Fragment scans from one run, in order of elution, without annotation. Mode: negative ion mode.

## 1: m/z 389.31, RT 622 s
329.29/100

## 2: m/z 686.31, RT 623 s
312.29/62; 476.27/18; 641.57/100; 642.57/57

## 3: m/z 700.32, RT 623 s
126.91/7; 264.99/9; 312.29/73; 313.30/11; 367.36/16
368.36/17; 416.26/8; 456.27/7; 476.28/10; 496.28/28
516.29/7; 641.57/100; 642.57/16

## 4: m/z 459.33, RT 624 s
459.33/100

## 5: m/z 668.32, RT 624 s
458.28/56; 533.35/100

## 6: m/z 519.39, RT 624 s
459.33/11; 473.38/100; 474.39/33; 475.39/8

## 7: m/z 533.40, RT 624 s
126.90/2; 219.09/3; 473.39/100; 474.39/28; 475.38/8
533.35/6

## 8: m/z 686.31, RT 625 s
126.90/19; 312.29/56; 313.29/12; 379.66/13; 516.29/15
641.57/100; 642.58/41

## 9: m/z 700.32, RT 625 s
265.00/6; 312.29/100; 313.29/27; 368.36/9; 436.26/5
456.27/18; 476.28/12; 476.29/8; 496.28/11; 497.29/8
516.29/20; 517.29/5; 540.27/9; 641.57/95; 642.58/32
700.54/7

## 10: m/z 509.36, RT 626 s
363.19/100; 509.25/82

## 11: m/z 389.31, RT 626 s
259.13/100

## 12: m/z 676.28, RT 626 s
126.91/100

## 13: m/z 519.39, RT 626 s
473.38/100; 473.43/8; 474.39/38; 475.39/10

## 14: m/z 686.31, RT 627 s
312.29/69; 313.29/28; 391.03/24; 496.28/23; 641.57/100
642.58/30

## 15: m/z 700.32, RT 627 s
126.90/7; 264.99/5; 312.29/97; 313.29/24; 345.02/5
436.26/5; 456.27/14; 476.28/21; 477.29/6; 496.02/7
496.28/14; 497.29/7; 516.29/18; 517.29/7; 541.27/5
641.57/100; 642.58/28

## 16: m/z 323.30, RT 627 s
323.30/100

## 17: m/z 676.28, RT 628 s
126.90/100; 318.97/83

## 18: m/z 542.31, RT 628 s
126.90/100; 285.89/65; 321.24/54

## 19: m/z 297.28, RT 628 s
297.28/100

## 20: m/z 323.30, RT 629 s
323.30/100

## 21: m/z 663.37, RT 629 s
112.98/10; 236.75/8; 297.28/10; 363.18/72; 364.19/11
531.37/64; 532.38/31; 532.73/8; 601.45/52; 602.45/30
603.45/12; 617.48/100; 618.48/34; 619.38/30; 619.48/20
620.38/17; 663.36/9

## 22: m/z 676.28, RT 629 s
126.90/100; 130.99/80; 592.41/89

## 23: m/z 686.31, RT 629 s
126.90/16; 312.28/20; 312.29/79; 313.29/27; 456.27/24
477.26/22; 598.49/16; 641.57/100; 642.58/32

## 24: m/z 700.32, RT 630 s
312.29/84; 313.30/12; 368.36/6; 405.03/4; 456.26/6
476.28/12; 496.28/14; 516.28/8; 560.27/5; 641.57/100
642.58/27

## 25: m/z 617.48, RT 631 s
126.91/13; 283.26/16; 284.27/28; 363.19/91; 364.18/26
531.37/100; 532.37/26; 601.45/76; 602.45/35; 617.48/59

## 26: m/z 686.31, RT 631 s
126.90/14; 312.29/29; 313.29/15; 456.27/13; 641.57/100
642.58/32

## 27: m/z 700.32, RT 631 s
312.29/66; 313.30/23; 368.36/9; 456.27/17; 476.27/18
496.28/17; 497.28/7; 516.29/11; 518.29/6; 560.27/6
641.57/100; 642.57/39; 655.34/6; 700.40/5

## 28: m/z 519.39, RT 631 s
459.33/12; 473.38/100; 474.39/59; 474.44/8; 475.39/11
475.81/7

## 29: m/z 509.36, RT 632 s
509.26/100

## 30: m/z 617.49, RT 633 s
141.02/11; 283.27/17; 284.27/12; 363.18/99; 364.18/21
365.19/19; 531.37/72; 532.38/36; 601.45/100; 602.45/31
603.46/14; 617.48/31

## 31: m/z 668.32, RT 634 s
126.90/58; 151.00/58; 312.29/43; 533.35/71; 534.38/56
620.48/100

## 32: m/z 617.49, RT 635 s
112.98/11; 283.26/13; 363.19/100; 364.18/12; 365.18/25
531.37/67; 532.37/26; 533.38/12; 601.45/91; 602.46/55
603.46/11; 617.48/43

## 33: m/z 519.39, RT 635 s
179.12/5; 423.42/5; 457.35/5; 473.38/100; 474.38/32
475.38/6

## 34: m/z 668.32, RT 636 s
112.94/77; 324.25/100

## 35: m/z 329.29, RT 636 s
283.27/10; 284.27/2; 311.27/5; 312.28/2; 313.26/7
314.25/1; 315.25/2; 329.29/100

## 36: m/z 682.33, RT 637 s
126.90/100; 312.29/74; 313.30/69; 459.29/47; 478.29/62
479.28/34

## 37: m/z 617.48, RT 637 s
126.90/28; 180.99/14; 283.26/15; 284.27/15; 363.18/100
364.18/18; 364.20/20; 531.37/92; 532.38/34; 539.27/20
601.45/86; 602.45/63; 603.45/15; 617.48/55

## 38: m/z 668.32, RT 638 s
112.99/74; 126.91/100; 173.08/77

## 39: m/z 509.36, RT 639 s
493.22/80; 509.26/100

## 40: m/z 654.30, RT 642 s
112.99/100; 126.91/4; 162.98/15; 312.29/6

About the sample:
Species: Asparagopsis taxiformis
Acquired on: Bruker timsTOF
Material: gametophyte thalli
Sampling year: 2022
Time: Winter
This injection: chromatography: Reversed phase; Phenomenex Kinetex C18 (50 x 2.1mm,1.7um); month: 12
Dataset: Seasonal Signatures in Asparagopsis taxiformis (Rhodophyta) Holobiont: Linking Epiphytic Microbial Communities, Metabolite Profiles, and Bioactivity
